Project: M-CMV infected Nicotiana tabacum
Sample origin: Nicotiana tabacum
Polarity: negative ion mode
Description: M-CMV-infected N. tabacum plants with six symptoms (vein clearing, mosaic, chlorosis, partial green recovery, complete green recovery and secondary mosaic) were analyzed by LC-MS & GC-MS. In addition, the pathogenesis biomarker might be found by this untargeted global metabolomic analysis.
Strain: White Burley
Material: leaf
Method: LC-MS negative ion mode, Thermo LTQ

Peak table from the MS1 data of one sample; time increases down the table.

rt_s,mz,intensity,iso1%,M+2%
154,339.1,5.1e2,-,-
154,125.1,4.0e3,-,-
154,250.9,2.1e3,-,-
154,357.2,1.2e3,-,-
154,365.4,9.8e2,-,-
154,329.1,8.0e2,-,-
154,358.3,5.3e2,-,-
154,350.0,4.7e2,-,-
154,686.5,4.6e2,-,-
155,499.4,1.3e3,29,20
155,381.3,5.3e2,-,-
156,405.2,1.8e3,-,-
156,264.2,9.5e2,-,-
156,86.3,1.5e3,-,-
156,816.5,6.2e2,-,-
156,272.5,5.7e2,-,-
157,214.2,1.4e3,-,-
157,215.1,7.9e2,-,-
157,830.3,7.2e2,-,-
157,343.2,4.7e2,-,-
157,330.3,4.6e2,-,-
158,859.3,3.5e3,44,19
158,311.1,1.2e3,34,-
158,342.2,1.1e3,-,-
158,523.3,9.0e2,39,-
158,429.3,8.5e2,-,-
158,301.1,7.1e2,-,-
158,430.2,5.9e2,-,-
158,110.1,5.7e2,-,-
158,627.2,4.9e2,49,-
158,682.3,4.9e2,-,-
159,354.8,1.9e3,-,-
159,409.2,7.6e2,-,-
159,350.2,6.2e2,-,-
160,526.1,8.9e2,-,-
160,527.0,6.4e2,-,-
160,467.2,2.6e3,26,14
160,365.1,2.5e3,-,-
160,481.3,1.7e3,37,-
160,335.3,6.6e2,-,-
